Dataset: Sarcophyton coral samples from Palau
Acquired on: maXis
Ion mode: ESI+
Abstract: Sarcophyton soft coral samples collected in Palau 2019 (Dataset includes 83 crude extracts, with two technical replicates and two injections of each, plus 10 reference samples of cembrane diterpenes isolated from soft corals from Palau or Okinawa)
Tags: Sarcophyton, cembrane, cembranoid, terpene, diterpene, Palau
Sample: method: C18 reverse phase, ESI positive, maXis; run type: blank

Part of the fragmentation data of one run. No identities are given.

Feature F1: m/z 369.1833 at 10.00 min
95.0565=301
123.0125=491
179.0508=190
180.0632=185
181.0599=244
183.0402=372
184.8680=999
197.0588=684
204.0388=190
209.0574=263
223.0779=478
237.0933=557
284.9965=242
307.1354=201
367.1618=358
367.1949=182

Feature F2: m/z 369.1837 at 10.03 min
123.0148=178
123.0498=199
137.0316=143
165.0683=140
179.0466=268
181.0618=285
183.0417=346
184.8673=999
191.1236=161
197.0941=136
209.0559=243
221.0979=179
255.0987=190
309.1539=196
367.1203=217
367.1671=346
367.1994=288
367.2358=152

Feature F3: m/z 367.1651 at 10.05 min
123.0154=278
179.0794=293
181.0612=999
184.8715=313
195.0763=303
209.0671=250
223.0743=219
237.0941=321
250.9799=209
251.0721=237
263.1110=196
281.1218=280
295.1421=229
305.1233=235
307.1436=484
307.1757=372
365.1140=278
365.1850=382

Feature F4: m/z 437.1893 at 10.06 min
163.0502=94
165.0270=74
177.0630=61
181.0596=66
184.8699=74
193.0612=72
205.0624=58
209.0578=102
211.0738=57
239.0741=62
249.0936=71
251.1156=74
267.1052=152
295.1375=89
361.2252=56
377.1844=56
435.2150=117
437.1861=999

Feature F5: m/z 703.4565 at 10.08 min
184.8673=10
197.0577=16
209.0605=15
251.1054=10
253.1322=9
310.1208=10
319.2165=11
359.0194=11
367.1929=10
369.1403=9
369.1819=16
381.1640=10
438.1812=10
473.3948=9
700.5411=13
701.4341=24
701.5532=16
703.4565=999

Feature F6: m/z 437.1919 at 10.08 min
121.0356=47
179.0483=84
181.0640=56
184.8698=85
207.0826=53
209.0585=45
211.0756=57
231.0431=45
235.1132=67
237.1011=40
279.1066=47
295.1033=41
365.1497=43
375.1723=41
377.1854=45
379.1656=46
435.2003=65
437.1882=999

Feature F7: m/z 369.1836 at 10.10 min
123.0131=514
137.0318=405
163.0474=345
165.0289=345
181.0630=694
184.8691=999
185.8703=373
193.0651=449
197.0665=317
223.0722=349
237.0925=650
238.0982=369
255.1127=305
295.1427=417
297.1198=349
311.1401=474
367.1624=887
367.2438=317

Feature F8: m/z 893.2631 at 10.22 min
149.0201=79
223.0451=81
239.0793=139
281.0364=75
284.9963=91
297.0681=91
299.0499=248
300.0492=88
341.0140=93
355.0612=999
356.0641=367
357.0591=165
359.0183=214
361.0160=84
371.0911=229
415.0292=73
429.0818=212
430.0841=117

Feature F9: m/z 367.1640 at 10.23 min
121.0345=433
123.0135=779
139.0461=342
179.0843=606
181.0610=366
183.0405=385
184.8669=999
191.0446=397
193.0633=551
236.0872=378
253.1272=409
279.1434=393
293.1302=358
305.1206=421
307.1394=688
309.1186=366
365.1508=963
365.1823=767

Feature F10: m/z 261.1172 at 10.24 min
90.9436=45
161.0729=68
193.8651=59
261.1162=999

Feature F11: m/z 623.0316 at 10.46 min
123.0121=75
269.9252=67
287.9336=46
331.9434=93
351.9514=67
353.9462=41
393.9633=171
413.9711=76
415.9662=132
455.9849=150
475.9853=199
477.9864=262
540.0028=786
541.0039=112
558.0151=184
621.3247=41
621.3885=47
623.0317=999

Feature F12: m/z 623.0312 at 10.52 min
123.0138=76
181.0648=69
204.0396=64
269.9181=62
323.1288=61
331.9456=70
393.9664=245
413.9735=92
415.9663=95
455.9829=211
457.9802=61
475.9884=152
477.9851=400
540.0040=999
541.0080=122
558.0142=322
559.0190=62
623.0347=993

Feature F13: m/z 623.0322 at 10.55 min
204.0423=55
287.9366=52
289.9266=55
331.9437=66
351.9495=60
393.9622=189
413.9667=87
415.9633=128
455.9871=156
457.9820=70
475.9917=170
477.9851=263
540.0026=941
541.0065=85
558.0132=312
620.4434=55
621.4157=63
623.0311=999

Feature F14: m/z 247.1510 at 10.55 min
83.0277=53
94.9131=47
107.0310=78
117.9283=65
120.9416=108
124.0586=999
134.9467=56
135.9465=72
136.9416=67
138.9568=55
148.0612=322
150.9387=69

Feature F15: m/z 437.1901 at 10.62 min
123.0136=55
164.0573=40
181.0632=34
195.0793=53
204.0418=60
209.0604=64
222.1005=38
237.0910=57
265.0927=64
267.1053=35
293.1267=42
303.1115=35
349.1937=35
377.1529=40
381.1761=40
435.1941=100
435.2761=51
437.1871=999

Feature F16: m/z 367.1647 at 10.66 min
123.0143=897
137.0299=380
179.0475=367
193.0675=654
197.0600=319
209.0609=823
221.0619=370
223.0795=488
237.0921=916
277.1287=354
277.1597=316
293.1282=364
307.1381=488
309.1241=341
311.1393=383
365.1454=980
365.1857=418
367.1646=999

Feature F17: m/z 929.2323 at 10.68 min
167.0373=30
224.0487=29
226.9317=37
284.9970=36
299.0475=45
355.0595=116
356.0634=84
357.0580=101
359.0148=30
360.0201=52
361.0250=43
371.0965=40
373.0853=39
429.0800=45
430.0811=32
431.0804=46
432.0811=40
929.2304=999

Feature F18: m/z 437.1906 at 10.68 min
80.9151=44
137.0324=45
139.0104=42
151.0480=42
177.0665=50
183.0397=44
204.0398=68
209.0586=107
210.0684=51
235.1128=40
249.0949=43
251.1103=70
265.0898=42
267.1057=111
377.1859=61
435.1955=134
435.2859=43
437.1892=999

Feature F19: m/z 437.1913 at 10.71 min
123.0148=60
177.0672=57
179.0460=61
197.0578=54
204.0431=69
209.0575=63
237.0966=62
251.0716=63
251.1129=43
267.1092=62
303.1093=55
309.1176=61
319.1400=43
434.2587=57
435.1606=58
435.2000=58
435.2744=48
437.1898=999

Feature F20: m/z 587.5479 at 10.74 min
124.9959=19
158.9406=35
204.0439=19
209.0643=23
216.9055=17
237.0939=18
269.1199=16
277.1258=24
281.0846=23
281.1243=20
323.1443=23
341.1562=20
455.2215=17
584.2700=16
585.3539=20
585.4490=106
585.5154=31
587.5492=999

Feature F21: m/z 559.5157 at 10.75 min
90.9433=24
123.0152=28
158.9402=32
177.0700=21
179.0881=22
181.0617=33
195.0832=23
197.0633=39
239.0710=20
253.1262=22
279.1038=19
305.1570=20
391.2027=23
437.1893=20
557.2831=23
557.4559=54
557.4971=136
559.5171=999

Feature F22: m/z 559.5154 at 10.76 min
90.9422=16
123.0136=16
163.0519=17
177.1086=17
181.0612=32
183.0464=18
197.0598=35
209.0562=16
211.0768=16
226.9350=17
237.0914=29
295.1443=21
323.1328=17
557.2893=16
557.3790=21
557.4251=31
557.4982=272
559.5150=999

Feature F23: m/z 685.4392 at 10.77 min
123.0142=37
197.0552=46
235.1127=37
251.1091=43
253.0948=35
265.0865=42
267.1078=51
279.1097=36
309.1231=39
383.1927=38
411.1984=36
437.1896=59
683.3615=39
683.4291=66
683.4894=43
683.5490=51
683.5911=86
685.4367=999

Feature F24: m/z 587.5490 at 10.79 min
90.9414=15
123.0134=27
177.0667=21
197.0558=29
212.9917=25
213.0910=16
216.9032=28
237.0903=15
238.1022=15
329.1581=26
439.2289=15
519.2539=15
529.4572=15
585.2871=32
585.3859=15
585.4733=44
585.5269=54
587.5488=999

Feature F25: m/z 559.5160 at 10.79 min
90.9452=18
123.0129=21
137.0350=25
158.9382=37
179.0466=29
179.0827=15
181.0623=25
193.0644=26
204.0450=20
223.0765=28
251.1073=30
253.0924=19
557.2890=16
557.3188=16
557.3978=18
557.4381=26
557.4982=212
559.5157=999

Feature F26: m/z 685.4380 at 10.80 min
181.0625=33
197.0568=36
204.0393=30
209.0597=40
226.9313=37
231.0417=42
237.0925=58
315.1782=47
329.1532=40
366.1465=30
381.1725=35
382.1807=33
411.1943=34
483.2717=30
627.5717=49
683.4059=44
683.5911=59
685.4363=999

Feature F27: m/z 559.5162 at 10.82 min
123.0147=17
158.9413=23
181.0624=32
184.9610=18
197.0569=17
209.0961=16
223.0821=26
235.1181=20
237.0900=24
238.0939=16
251.1114=15
296.1101=17
556.3405=17
557.2961=23
557.3271=23
557.4425=18
557.4968=103
559.5159=999

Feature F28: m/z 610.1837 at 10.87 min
147.0403=120
149.0200=169
167.0333=244
221.0669=182
239.0784=352
240.0791=123
283.2506=128
284.9966=376
285.9959=103
299.0479=287
355.0603=999
356.0624=290
357.0579=154
400.9763=132
415.0294=116
418.9901=159
607.3264=98
608.6692=134

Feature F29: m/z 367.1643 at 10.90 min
123.0161=565
139.0097=515
162.9761=497
165.0295=845
183.0428=990
184.8647=425
191.0475=384
195.0824=551
198.9740=384
223.0778=999
231.0409=452
237.0925=687
239.0680=416
277.1316=461
291.1084=443
295.1408=465
309.1201=465
365.1833=972

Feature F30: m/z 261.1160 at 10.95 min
148.0146=75
205.0378=55
205.0994=66
261.1159=999

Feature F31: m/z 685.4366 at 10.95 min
123.0133=15
175.0104=12
204.0476=19
223.0813=19
226.9360=23
265.0884=12
295.1356=14
309.1204=13
337.1165=12
379.1431=13
379.1627=13
381.1830=11
437.1879=11
682.5750=12
683.3690=15
683.4077=19
683.5905=15
685.4369=999

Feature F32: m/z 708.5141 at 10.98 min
437.1844=44
439.1988=159
495.2635=835
496.2679=280
551.3278=999
552.3293=340
553.3351=63
607.3928=996
608.3932=500
609.3992=87
663.4540=798
664.4584=448
665.4645=84

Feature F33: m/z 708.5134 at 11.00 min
439.1990=131
440.2011=42
495.2627=829
496.2664=284
497.2679=40
551.3272=980
552.3292=399
553.3336=72
607.3914=999
608.3929=410
609.3983=89
663.4540=805
664.4585=374
665.4606=92

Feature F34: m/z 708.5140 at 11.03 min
439.1974=141
440.2036=44
495.2623=819
496.2660=301
551.3268=999
552.3308=383
553.3340=58
607.3904=999
608.3936=404
609.3977=97
663.4542=781
664.4586=387
665.4631=96

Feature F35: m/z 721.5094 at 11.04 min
495.2622=105
551.3274=116
552.3293=42
607.3909=113
663.4552=65
685.4366=999
686.4416=48

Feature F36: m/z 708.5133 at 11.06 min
439.1979=196
440.2000=58
495.2624=862
496.2661=260
551.3262=999
552.3303=338
553.3352=75
607.3906=991
608.3943=377
609.3963=73
663.4536=690
664.4570=345
665.4601=72

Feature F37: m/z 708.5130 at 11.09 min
226.9347=47
437.1889=61
439.1981=166
440.2024=48
495.2628=767
496.2668=287
497.2682=47
551.3264=999
552.3290=377
553.3287=54
607.3894=937
608.3926=351
609.3956=96
663.4525=751
664.4559=337
665.4617=65

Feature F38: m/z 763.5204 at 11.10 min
101.0400=999
158.9399=102
177.0668=59
179.0460=49
191.0522=51
198.9326=55
204.0412=83
217.0674=54
218.9034=66
226.9334=278
253.0907=52
261.0500=48
359.0949=52
437.2064=58
559.5176=350
560.5217=107
760.8596=62
761.5741=55

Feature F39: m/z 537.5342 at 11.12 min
281.2820=169
282.2661=999
283.2703=187
299.2936=207

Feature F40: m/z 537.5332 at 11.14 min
281.2821=171
282.2662=999
283.2697=230
299.2933=188

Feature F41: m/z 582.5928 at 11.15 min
281.2812=301
282.2664=999
283.2696=235
299.2928=460
300.2970=103
537.5337=206
538.5347=80

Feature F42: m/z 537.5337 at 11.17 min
281.2814=139
282.2657=999
283.2691=174
299.2921=155

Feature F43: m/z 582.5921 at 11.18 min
237.0961=43
249.0972=42
281.2805=275
282.2668=999
283.2686=264
299.2930=519
300.2978=76
335.1688=50
537.5312=250
538.5357=82
580.5953=42

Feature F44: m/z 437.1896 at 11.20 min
121.0341=55
177.0682=73
179.0483=47
179.0874=46
181.0620=39
191.0499=48
193.0617=62
204.0404=93
265.0969=55
303.1094=49
307.1366=42
349.1928=42
375.2052=43
377.1839=43
435.1912=83
435.2221=83
435.2635=72
437.1888=999

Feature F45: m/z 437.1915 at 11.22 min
123.0139=76
162.9765=45
184.8659=41
193.0627=57
204.0435=107
209.0616=51
221.0979=54
235.1176=60
267.1031=69
303.1046=50
307.1424=38
321.1307=51
351.1671=42
371.2068=41
419.1681=39
435.2105=80
435.2624=46
437.1891=999

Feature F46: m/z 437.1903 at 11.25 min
181.0630=65
184.8677=44
207.0778=47
209.0612=92
235.1171=43
237.0945=44
251.0733=37
251.1116=52
253.0960=77
265.0888=42
279.1412=43
297.1201=39
303.1075=52
321.1206=44
377.1813=41
435.1913=142
435.2735=41
437.1898=999

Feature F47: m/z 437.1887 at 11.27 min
179.0486=51
183.0389=49
204.0439=53
209.0573=79
221.0949=43
223.0754=57
237.0918=69
251.0727=48
251.1079=95
265.0869=43
267.1093=74
277.1266=51
293.1207=95
349.1504=45
377.2608=44
435.1904=113
435.2379=73
437.1877=999

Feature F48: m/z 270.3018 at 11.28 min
102.0975=92
159.0163=31
184.1847=30
186.2001=170
187.2040=74
189.0651=20
204.0399=58
226.2341=88
228.2451=21
254.2250=22
268.2496=18
270.3019=999

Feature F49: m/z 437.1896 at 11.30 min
123.0134=129
162.9734=67
184.8706=45
193.0619=55
195.0784=48
198.9738=42
209.0585=109
235.1131=78
251.1108=48
253.1039=48
293.1201=45
301.1661=43
309.1182=48
333.1961=43
377.1808=48
381.1785=52
435.2183=79
437.1860=999

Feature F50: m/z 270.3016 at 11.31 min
83.0510=41
102.1009=26
132.9595=20
142.1367=32
184.1877=24
186.2011=276
187.2018=48
204.0413=61
226.2333=74
230.1283=27
268.3003=21
270.3018=999

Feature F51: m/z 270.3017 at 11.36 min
107.0573=23
148.0609=27
184.1817=30
186.2007=317
187.2023=49
204.0435=75
226.2362=173
270.3011=999

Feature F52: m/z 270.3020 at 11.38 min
83.0493=18
102.1007=20
158.1671=18
184.1832=20
186.2002=346
187.2063=43
204.0403=82
226.2368=106
227.2388=39
268.2462=30
270.3014=999

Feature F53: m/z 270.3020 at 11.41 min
102.0982=48
113.0310=19
186.2013=403
187.2041=41
203.0456=29
204.0436=70
226.2349=77
227.2426=45
268.2487=33
270.3012=999

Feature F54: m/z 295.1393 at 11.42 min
83.0518=81
90.9438=999
117.0415=73
123.0175=54
158.9415=366
179.0451=238
195.0781=54
207.0796=70
226.9390=178
235.0829=58
237.0930=437
254.2721=307
256.1377=63
295.1362=138

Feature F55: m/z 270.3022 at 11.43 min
87.0103=18
102.0967=19
132.9578=25
170.1701=20
184.1842=19
186.2013=222
187.2048=38
204.0434=64
226.2374=116
227.2347=47
230.1221=19
268.2522=30
270.3020=999

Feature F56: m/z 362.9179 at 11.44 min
90.9439=568
123.0124=80
158.9408=999
179.0508=86
181.0603=64
191.0476=84
226.9328=267
251.0751=63
295.1081=73
303.1016=79
305.1227=164
305.1993=63
307.1411=87
360.2323=232
361.1371=140
361.1892=99
361.2241=372
361.2646=139

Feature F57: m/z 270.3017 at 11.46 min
102.0994=40
135.0964=20
142.1336=29
148.0629=21
156.1511=24
184.1821=47
186.2012=389
187.2065=20
197.0954=22
204.0445=41
226.2357=148
227.2386=54
268.2453=24
270.3017=999

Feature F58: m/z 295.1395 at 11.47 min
90.9436=999
123.0099=66
158.9397=420
179.0452=246
193.0628=56
195.0790=127
205.0641=67
215.9857=75
221.1001=73
223.0719=66
226.9335=101
235.0755=89
237.0938=298
254.2666=282
255.2707=59
293.1250=163
293.1616=61
295.1389=204

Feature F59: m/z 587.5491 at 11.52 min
90.9438=26
137.0303=22
160.9939=19
181.0583=26
195.0758=22
203.0486=22
226.9350=29
283.0994=20
315.1785=38
317.1950=19
371.1711=22
471.2019=20
519.2488=19
585.3287=21
585.3569=24
585.4446=21
585.5292=53
587.5474=999

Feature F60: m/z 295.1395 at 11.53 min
90.9430=999
123.0887=62
131.0569=68
158.9403=303
160.9917=78
179.0450=198
180.0497=56
181.0640=56
186.1963=58
195.0769=59
205.0957=63
213.0949=127
226.9340=162
235.0771=82
235.1142=97
237.0942=187
238.0945=62
254.2678=408

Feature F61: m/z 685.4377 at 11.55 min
123.0133=23
132.9586=13
158.9413=33
181.0611=16
184.9560=15
197.0590=15
226.9328=42
255.1098=20
311.1740=13
323.1320=12
329.1545=25
369.1823=13
437.1902=17
479.1967=14
682.3809=18
683.3482=21
683.6284=63
685.4377=999

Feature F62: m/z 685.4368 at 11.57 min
90.9448=18
123.0133=19
158.9397=39
181.0623=16
204.0419=19
226.9333=49
237.0941=27
277.0942=29
321.1566=16
383.1843=16
411.1929=26
419.1935=16
437.1924=16
457.1976=23
683.3099=20
683.3653=20
683.6387=30
685.4367=999

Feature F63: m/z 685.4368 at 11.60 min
90.9428=20
158.9372=22
197.0601=16
209.0566=13
226.9321=27
235.1115=19
237.0956=16
249.0893=13
267.1083=14
383.2097=16
437.1988=30
438.1881=20
683.3629=15
683.4477=21
683.5463=14
683.5931=27
683.6353=81
685.4365=999

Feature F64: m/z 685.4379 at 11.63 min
124.0229=17
158.9413=21
197.0563=21
207.0793=15
212.9928=19
221.0990=14
226.9381=42
237.0986=32
341.1504=25
343.2073=14
345.1605=18
381.1794=21
395.1596=17
437.1838=34
483.2998=17
683.3812=29
683.6331=106
685.4379=999

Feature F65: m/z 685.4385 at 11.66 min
137.0325=14
158.9410=16
209.0600=23
226.9340=45
253.0744=15
261.0541=23
293.1589=15
343.2068=20
344.0245=17
371.1617=18
437.1864=20
627.5753=17
682.3100=15
683.3906=18
683.4465=16
683.5895=39
683.6332=80
685.4383=999

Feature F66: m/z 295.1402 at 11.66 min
90.9443=999
100.0781=57
123.0118=83
158.9397=399
179.0472=429
219.0838=64
235.0775=52
237.0937=285
254.1263=60
254.2701=242
293.1202=53
293.1678=89
295.1432=123

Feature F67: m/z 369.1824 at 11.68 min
123.0115=326
132.9596=338
181.0643=542
193.0632=290
195.0789=246
197.0570=375
204.0404=187
215.0111=181
223.0747=221
231.0431=258
233.0600=228
237.0939=999
279.1450=163
293.1252=181
295.1368=219
349.1483=163
367.1719=362
369.1853=767

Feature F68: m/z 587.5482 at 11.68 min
90.9438=18
137.0330=24
158.9394=20
231.0459=17
237.0887=25
251.1089=24
255.1053=22
293.1221=15
295.1368=21
297.1163=18
315.1835=48
453.2443=16
584.4263=18
585.2845=17
585.3951=21
585.4523=17
585.5329=234
587.5467=999

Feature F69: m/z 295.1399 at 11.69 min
90.9439=999
133.0734=41
158.9401=273
179.0472=197
186.1989=45
195.0805=61
226.9349=53
227.0125=43
235.0766=67
235.1178=63
237.0949=177
238.1006=64
254.2680=213
293.1265=190
295.1434=105

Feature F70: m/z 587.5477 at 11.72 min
90.9427=39
137.0287=18
158.9401=26
181.0636=30
193.0620=20
197.0594=25
209.0610=27
226.9322=20
245.0885=17
265.0946=26
315.1815=53
323.1434=17
347.1266=17
519.2571=30
585.4410=20
585.4810=31
585.5275=176
587.5480=999

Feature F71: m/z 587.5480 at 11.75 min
64.9371=13
158.9396=23
193.0679=13
195.0806=16
204.0407=16
212.9933=14
226.9346=29
267.1085=14
283.0989=16
293.1582=12
315.1805=18
341.1479=14
381.1812=15
558.0166=13
585.2907=22
585.4428=19
585.5356=128
587.5483=999

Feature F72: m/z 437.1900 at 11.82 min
123.0128=148
162.9767=95
191.0467=47
193.0615=86
204.0401=51
207.0815=58
209.0586=89
235.1129=47
249.0969=75
263.1088=50
265.0884=51
303.1084=57
365.1490=77
379.1680=71
435.1870=92
435.2601=50
435.2983=79
437.1909=999

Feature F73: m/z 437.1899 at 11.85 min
121.0349=37
123.0112=66
180.0537=38
181.0616=35
197.0598=40
209.0608=128
223.0772=64
237.0896=37
255.1157=44
301.1626=36
303.1040=49
303.1431=45
323.1385=68
369.1901=52
377.1902=45
377.2215=40
435.1977=69
437.1880=999

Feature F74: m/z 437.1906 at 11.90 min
123.0140=82
132.9610=41
146.9726=40
162.9730=49
163.0485=42
177.0646=39
179.0473=49
179.0814=50
209.0578=46
219.1177=44
223.0777=38
233.0998=39
235.1129=50
237.0896=58
303.1017=49
435.1940=61
435.2276=65
437.1874=999
